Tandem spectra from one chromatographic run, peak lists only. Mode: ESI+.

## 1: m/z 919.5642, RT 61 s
mz:448.2268 ab:70
mz:476.2587 ab:50
mz:477.2646 ab:108
mz:478.2692 ab:37
mz:491.2461 ab:77
mz:492.2513 ab:41
mz:503.2467 ab:77
mz:504.2483 ab:52
mz:506.2697 ab:110
mz:507.2747 ab:55
mz:518.2335 ab:293
mz:519.2372 ab:104
mz:519.2734 ab:58
mz:520.2767 ab:37
mz:521.2203 ab:54
mz:534.2620 ab:46
mz:535.2381 ab:145
mz:536.2425 ab:204
mz:537.2456 ab:55
mz:549.2510 ab:64
mz:562.2596 ab:35
mz:563.2681 ab:250
mz:564.2715 ab:109
mz:578.2910 ab:184
mz:579.2932 ab:76
mz:591.2611 ab:69
mz:592.2639 ab:37
mz:604.2686 ab:53
mz:609.2736 ab:75
mz:622.2808 ab:188
mz:623.2836 ab:70
mz:651.2833 ab:102
mz:652.2885 ab:49
mz:719.3461 ab:40
mz:902.5541 ab:34
mz:919.5636 ab:1000

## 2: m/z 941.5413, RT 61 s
mz:482.1964 ab:47
mz:499.2093 ab:159
mz:500.2204 ab:64
mz:514.2368 ab:53
mz:537.2217 ab:46
mz:538.2363 ab:63
mz:539.2138 ab:78
mz:540.2113 ab:100
mz:541.2188 ab:64
mz:543.2051 ab:103
mz:550.2288 ab:45
mz:554.2275 ab:62
mz:555.2220 ab:64
mz:556.2401 ab:61
mz:557.2212 ab:226
mz:558.2223 ab:278
mz:559.2254 ab:100
mz:567.2388 ab:96
mz:571.2302 ab:49
mz:572.2393 ab:49
mz:584.2425 ab:51
mz:585.2481 ab:141
mz:586.2507 ab:80
mz:593.2096 ab:46
mz:594.2261 ab:49
mz:631.2504 ab:44
mz:643.2501 ab:173
mz:644.2610 ab:136
mz:645.2610 ab:75
mz:673.2615 ab:58
mz:865.5273 ab:51
mz:905.5047 ab:43
mz:923.5317 ab:154
mz:924.5286 ab:139
mz:925.5375 ab:57
mz:941.5417 ab:1000

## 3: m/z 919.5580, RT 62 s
mz:448.2280 ab:67
mz:449.2321 ab:46
mz:475.2125 ab:48
mz:476.2583 ab:57
mz:477.2624 ab:71
mz:478.2822 ab:109
mz:491.2472 ab:152
mz:503.2381 ab:114
mz:504.2498 ab:86
mz:507.2755 ab:107
mz:515.2351 ab:51
mz:518.2274 ab:304
mz:519.2363 ab:131
mz:519.2822 ab:87
mz:520.2679 ab:58
mz:522.2181 ab:58
mz:535.2351 ab:229
mz:536.2393 ab:203
mz:537.2426 ab:147
mz:545.2449 ab:72
mz:549.2505 ab:88
mz:550.2527 ab:65
mz:562.2560 ab:88
mz:563.2604 ab:272
mz:564.2748 ab:74
mz:578.2868 ab:136
mz:579.2953 ab:56
mz:580.2964 ab:65
mz:592.2674 ab:63
mz:604.2589 ab:121
mz:609.2681 ab:56
mz:622.2740 ab:334
mz:623.2783 ab:71
mz:651.2830 ab:153
mz:902.5612 ab:64
mz:919.5565 ab:1000

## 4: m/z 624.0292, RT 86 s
mz:248.9847 ab:31
mz:291.9358 ab:32
mz:329.9522 ab:51
mz:331.9520 ab:37
mz:351.9629 ab:65
mz:393.9688 ab:46
mz:413.9728 ab:55
mz:415.9748 ab:36
mz:455.9920 ab:42
mz:476.0102 ab:53
mz:477.9853 ab:35
mz:540.0051 ab:110
mz:541.0023 ab:28
mz:558.0204 ab:36
mz:622.0284 ab:1000

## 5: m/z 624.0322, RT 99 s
mz:245.9386 ab:47
mz:267.9447 ab:45
mz:306.9396 ab:39
mz:351.9574 ab:55
mz:371.9722 ab:49
mz:373.9617 ab:35
mz:393.9710 ab:62
mz:413.9807 ab:69
mz:415.9740 ab:42
mz:455.9873 ab:77
mz:475.9967 ab:59
mz:477.9866 ab:55
mz:540.0045 ab:112
mz:558.0141 ab:42
mz:602.0272 ab:43
mz:622.0307 ab:1000
mz:622.1481 ab:51
mz:624.0282 ab:50

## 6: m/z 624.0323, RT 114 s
mz:125.9928 ab:37
mz:287.9479 ab:43
mz:289.9390 ab:33
mz:290.9279 ab:49
mz:331.9556 ab:51
mz:333.9509 ab:48
mz:349.9682 ab:37
mz:393.9734 ab:44
mz:413.9747 ab:38
mz:415.9655 ab:63
mz:455.9862 ab:36
mz:457.9790 ab:43
mz:475.9879 ab:62
mz:477.9912 ab:69
mz:540.0062 ab:130
mz:558.0154 ab:74
mz:602.0322 ab:32
mz:622.0292 ab:1000
mz:624.0332 ab:73

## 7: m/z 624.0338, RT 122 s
mz:289.9346 ab:28
mz:331.9583 ab:53
mz:332.9502 ab:25
mz:413.9759 ab:52
mz:415.9800 ab:26
mz:455.9802 ab:36
mz:475.9928 ab:79
mz:477.9929 ab:76
mz:540.0114 ab:101
mz:558.0168 ab:55
mz:622.0292 ab:1000

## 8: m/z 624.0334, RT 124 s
mz:184.9685 ab:51
mz:208.9678 ab:30
mz:309.9543 ab:33
mz:331.9617 ab:73
mz:393.9733 ab:40
mz:415.9678 ab:43
mz:455.9888 ab:45
mz:475.9917 ab:68
mz:477.9900 ab:81
mz:540.0029 ab:136
mz:541.0211 ab:39
mz:558.0130 ab:50
mz:622.0283 ab:1000
mz:624.0251 ab:52

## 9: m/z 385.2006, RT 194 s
mz:130.0640 ab:65
mz:148.0227 ab:39
mz:165.1277 ab:58
mz:175.0881 ab:40
mz:203.0719 ab:52
mz:203.1035 ab:1000
mz:204.1044 ab:159
mz:221.1138 ab:163
mz:248.9715 ab:53
mz:305.1310 ab:65
mz:308.9780 ab:41
mz:353.1241 ab:44
mz:356.1081 ab:40
mz:367.2294 ab:49
mz:368.1060 ab:41
mz:383.2084 ab:97
mz:385.2024 ab:471

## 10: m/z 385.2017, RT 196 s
mz:130.0635 ab:61
mz:136.9747 ab:58
mz:158.0578 ab:60
mz:163.0752 ab:56
mz:175.0843 ab:36
mz:203.1045 ab:341
mz:204.1112 ab:53
mz:308.9993 ab:33
mz:309.1121 ab:37
mz:367.1043 ab:36
mz:383.1400 ab:39
mz:383.1764 ab:44
mz:385.2021 ab:1000

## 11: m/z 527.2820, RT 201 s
mz:189.0830 ab:62
mz:211.0655 ab:64
mz:215.0564 ab:72
mz:254.0954 ab:59
mz:351.1869 ab:53
mz:443.2265 ab:57
mz:455.2213 ab:62
mz:524.2660 ab:54
mz:525.2544 ab:75
mz:527.2820 ab:1000

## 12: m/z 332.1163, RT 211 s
mz:91.0546 ab:23
mz:93.0690 ab:31
mz:95.0869 ab:25
mz:103.0542 ab:114
mz:121.0650 ab:1000
mz:122.0679 ab:111
mz:123.0807 ab:23
mz:138.0911 ab:382
mz:139.0933 ab:21
mz:296.1407 ab:36
mz:330.1032 ab:134
mz:330.1702 ab:26
mz:332.1161 ab:231

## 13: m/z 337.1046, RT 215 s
mz:104.0569 ab:43
mz:121.0639 ab:213
mz:122.0672 ab:82
mz:138.0877 ab:77
mz:139.0739 ab:61
mz:139.0953 ab:49
mz:163.1255 ab:39
mz:231.0071 ab:76
mz:249.0143 ab:78
mz:251.0105 ab:41
mz:335.1031 ab:80
mz:335.2191 ab:288
mz:337.1049 ab:1000

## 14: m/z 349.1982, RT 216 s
mz:121.0647 ab:206
mz:132.0798 ab:430
mz:142.0679 ab:209
mz:159.0927 ab:1000
mz:160.0884 ab:418
mz:179.0687 ab:212
mz:192.9927 ab:203
mz:207.1004 ab:823
mz:230.9724 ab:282
mz:248.9811 ab:421
mz:264.9445 ab:269
mz:266.9449 ab:345
mz:269.9923 ab:294
mz:270.9976 ab:339
mz:307.9728 ab:304
mz:333.2178 ab:240
mz:349.1968 ab:690

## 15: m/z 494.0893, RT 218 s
mz:145.0992 ab:49
mz:204.0428 ab:59
mz:229.1115 ab:63
mz:245.0845 ab:35
mz:246.0542 ab:46
mz:247.0669 ab:45
mz:258.0556 ab:78
mz:260.0764 ab:59
mz:261.0788 ab:117
mz:274.0885 ab:37
mz:276.0667 ab:43
mz:304.1043 ab:44
mz:368.0595 ab:84
mz:370.0586 ab:70
mz:371.0631 ab:55
mz:392.1176 ab:105
mz:394.1112 ab:98
mz:395.1167 ab:37
mz:411.0802 ab:43
mz:412.0823 ab:47
mz:424.0890 ab:40
mz:426.0797 ab:75
mz:429.0707 ab:38
mz:441.0923 ab:126
mz:443.0890 ab:100
mz:444.0874 ab:40
mz:446.0741 ab:85
mz:456.1165 ab:764
mz:457.1188 ab:262
mz:458.1147 ab:425
mz:459.1111 ab:123
mz:460.1146 ab:82
mz:462.0527 ab:37
mz:480.0801 ab:36
mz:492.0930 ab:653
mz:494.0880 ab:1000

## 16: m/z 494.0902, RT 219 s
mz:197.0858 ab:42
mz:204.0449 ab:43
mz:214.0836 ab:68
mz:228.0987 ab:59
mz:245.0527 ab:67
mz:246.0560 ab:43
mz:247.0657 ab:79
mz:248.0749 ab:57
mz:261.0831 ab:78
mz:274.0886 ab:121
mz:290.0834 ab:41
mz:304.1021 ab:52
mz:332.0801 ab:43
mz:368.0629 ab:77
mz:370.0535 ab:61
mz:392.1178 ab:91
mz:394.1155 ab:103
mz:396.0932 ab:44
mz:411.0781 ab:40
mz:425.0988 ab:70
mz:426.0771 ab:75
mz:428.0865 ab:76
mz:429.0710 ab:46
mz:430.0605 ab:52
mz:441.0989 ab:114
mz:443.0893 ab:112
mz:444.0883 ab:60
mz:446.0865 ab:62
mz:456.1158 ab:860
mz:457.1210 ab:221
mz:458.1132 ab:772
mz:458.1740 ab:48
mz:459.1197 ab:170
mz:460.1124 ab:154
mz:492.0947 ab:715
mz:494.0889 ab:1000

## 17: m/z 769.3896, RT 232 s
mz:207.0979 ab:37
mz:355.1860 ab:207
mz:356.1925 ab:43
mz:437.1922 ab:1000
mz:438.1950 ab:280
mz:439.2033 ab:49

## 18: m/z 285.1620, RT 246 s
mz:103.0523 ab:88
mz:105.0694 ab:1000
mz:106.0738 ab:377
mz:122.0975 ab:678
mz:123.1006 ab:160
mz:161.0727 ab:56
mz:163.0725 ab:128
mz:246.1822 ab:78
mz:282.1475 ab:71
mz:283.1631 ab:491
mz:285.1630 ab:321

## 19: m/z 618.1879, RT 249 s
mz:214.9907 ab:46
mz:228.9739 ab:47
mz:337.1032 ab:1000
mz:338.1090 ab:320
mz:413.9959 ab:47
mz:475.9970 ab:65
mz:540.0078 ab:127

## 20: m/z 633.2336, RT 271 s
mz:95.0858 ab:28
mz:105.0695 ab:192
mz:106.0730 ab:40
mz:122.0952 ab:328
mz:123.0813 ab:46
mz:148.0777 ab:27
mz:197.0269 ab:26
mz:244.1693 ab:51
mz:280.1467 ab:167
mz:281.1499 ab:65
mz:282.1419 ab:61
mz:283.1492 ab:26
mz:316.1218 ab:1000
mz:316.1674 ab:36
mz:316.2227 ab:64
mz:317.1274 ab:250
mz:317.1725 ab:33
mz:318.1197 ab:518
mz:319.1230 ab:89
mz:320.1166 ab:146
mz:321.1186 ab:26

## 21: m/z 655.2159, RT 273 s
mz:302.1281 ab:395
mz:303.1317 ab:130
mz:304.1250 ab:166
mz:305.1231 ab:29
mz:336.2380 ab:32
mz:337.1046 ab:418
mz:338.1053 ab:1000
mz:339.1080 ab:170
mz:340.1021 ab:601
mz:341.1029 ab:141
mz:342.0969 ab:132
mz:343.1025 ab:29

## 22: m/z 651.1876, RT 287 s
mz:336.0896 ab:1000
mz:337.0981 ab:217
mz:338.0872 ab:636
mz:339.0914 ab:107
mz:340.0842 ab:102

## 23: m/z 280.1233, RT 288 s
mz:93.0719 ab:64
mz:149.0196 ab:36
mz:212.0402 ab:77
mz:246.1668 ab:89
mz:280.1231 ab:1000

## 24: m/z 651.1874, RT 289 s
mz:336.0897 ab:1000
mz:337.0959 ab:179
mz:338.0872 ab:579
mz:339.0892 ab:70
mz:340.0839 ab:69

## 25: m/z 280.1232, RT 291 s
mz:93.0693 ab:17
mz:95.0847 ab:11
mz:96.0821 ab:11
mz:105.0685 ab:18
mz:108.9607 ab:16
mz:110.9598 ab:16
mz:112.0747 ab:18
mz:117.0294 ab:11
mz:131.0452 ab:11
mz:132.0600 ab:10
mz:198.9943 ab:14
mz:210.0457 ab:38
mz:212.0431 ab:69
mz:244.1441 ab:15
mz:278.1933 ab:12
mz:280.1231 ab:1000

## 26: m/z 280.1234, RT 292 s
mz:93.0699 ab:27
mz:96.0836 ab:13
mz:108.9612 ab:20
mz:110.9579 ab:34
mz:115.0344 ab:20
mz:121.0630 ab:35
mz:122.9739 ab:17
mz:129.0476 ab:12
mz:132.0581 ab:11
mz:142.1220 ab:27
mz:210.0421 ab:45
mz:212.0420 ab:34
mz:278.1912 ab:20
mz:280.1231 ab:1000

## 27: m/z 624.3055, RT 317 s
mz:172.0997 ab:54
mz:243.9385 ab:86
mz:331.9603 ab:84
mz:351.9604 ab:98
mz:373.9624 ab:93
mz:413.9765 ab:54
mz:415.9647 ab:74
mz:478.0114 ab:70
mz:540.0021 ab:80
mz:558.0109 ab:65
mz:622.0292 ab:1000
mz:624.3045 ab:198

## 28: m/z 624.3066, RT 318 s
mz:206.1125 ab:75
mz:229.0797 ab:58
mz:287.9479 ab:53
mz:289.9255 ab:55
mz:393.9698 ab:73
mz:407.1865 ab:80
mz:413.9709 ab:56
mz:455.9872 ab:63
mz:457.9766 ab:88
mz:475.9937 ab:57
mz:477.9902 ab:65
mz:540.0057 ab:96
mz:621.4873 ab:53
mz:622.0287 ab:1000
mz:622.1109 ab:94
mz:624.3036 ab:199

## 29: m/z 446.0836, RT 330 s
mz:111.0449 ab:91
mz:121.0630 ab:258
mz:133.0870 ab:242
mz:165.0903 ab:308
mz:177.1151 ab:111
mz:209.1175 ab:213
mz:227.1256 ab:155
mz:233.1932 ab:137
mz:234.1898 ab:100
mz:277.2162 ab:126
mz:315.1805 ab:1000
mz:316.1823 ab:433
mz:337.1639 ab:181
mz:407.1897 ab:94
mz:408.1011 ab:104
mz:427.3026 ab:644
mz:428.3113 ab:386
mz:429.3084 ab:213
mz:444.0457 ab:317
mz:444.0848 ab:359
mz:444.3344 ab:109
mz:446.0866 ab:415

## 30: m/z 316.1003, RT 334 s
mz:105.0718 ab:83
mz:108.0864 ab:35
mz:129.0523 ab:35
mz:149.0591 ab:193
mz:183.1104 ab:61
mz:279.2204 ab:55
mz:280.1237 ab:1000
mz:281.1275 ab:217
mz:282.1204 ab:557
mz:283.1246 ab:127
mz:316.1028 ab:113

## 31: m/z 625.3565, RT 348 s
mz:140.0750 ab:48
mz:172.0941 ab:78
mz:317.2051 ab:65
mz:335.2226 ab:48
mz:383.2093 ab:73
mz:493.2718 ab:56
mz:540.0031 ab:90
mz:622.0276 ab:377
mz:623.0265 ab:166
mz:623.3289 ab:45
mz:625.3574 ab:1000

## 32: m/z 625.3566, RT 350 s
mz:115.0767 ab:18
mz:129.0915 ab:16
mz:207.1003 ab:17
mz:315.1928 ab:13
mz:317.2050 ab:28
mz:331.9606 ab:18
mz:360.2269 ab:13
mz:379.2086 ab:22
mz:383.1996 ab:11
mz:477.0060 ab:14
mz:477.9994 ab:13
mz:622.0325 ab:61
mz:623.0307 ab:27
mz:625.3568 ab:1000

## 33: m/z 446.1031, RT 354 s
mz:410.1263 ab:479
mz:411.1307 ab:57
mz:412.1216 ab:248
mz:427.3078 ab:40
mz:446.1030 ab:1000

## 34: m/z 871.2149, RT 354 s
mz:410.1268 ab:596
mz:411.1271 ab:207
mz:412.1220 ab:272
mz:413.1282 ab:125
mz:414.1188 ab:47
mz:415.1279 ab:37
mz:445.1503 ab:37
mz:446.1022 ab:1000
mz:447.1036 ab:312
mz:448.0999 ab:895
mz:449.1021 ab:301
mz:450.0974 ab:309
mz:451.0940 ab:51

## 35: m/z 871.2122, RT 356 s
mz:343.1989 ab:53
mz:410.1256 ab:333
mz:411.1329 ab:186
mz:412.1234 ab:226
mz:413.1198 ab:30
mz:446.1031 ab:1000
mz:447.1071 ab:133
mz:448.0991 ab:645
mz:449.1062 ab:129
mz:450.0990 ab:160
mz:451.0975 ab:32

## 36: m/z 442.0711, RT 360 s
mz:409.3140 ab:51
mz:440.0583 ab:60
mz:442.0698 ab:1000

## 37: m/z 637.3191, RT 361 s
mz:140.0651 ab:63
mz:637.3190 ab:1000

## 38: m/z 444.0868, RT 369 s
mz:245.1491 ab:109
mz:275.1540 ab:48
mz:410.1263 ab:63
mz:442.0677 ab:70
mz:444.0857 ab:1000

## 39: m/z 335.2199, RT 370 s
mz:107.0852 ab:504
mz:128.1387 ab:306
mz:149.0921 ab:847
mz:177.0276 ab:288
mz:207.0991 ab:1000
mz:235.1342 ab:585
mz:319.2225 ab:464

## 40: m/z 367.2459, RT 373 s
mz:105.0699 ab:94
mz:160.0876 ab:49
mz:196.0656 ab:139
mz:198.0625 ab:79
mz:271.1013 ab:49
mz:288.1284 ab:61
mz:290.1313 ab:48
mz:307.0800 ab:41
mz:324.1023 ab:45
mz:326.1051 ab:78
mz:327.0946 ab:51
mz:330.1416 ab:35
mz:365.1365 ab:63
mz:367.2455 ab:1000

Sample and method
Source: Cyanobacteria
MS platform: maXis
Title: Cyanobacteria Plate 32 33 34
MassIVE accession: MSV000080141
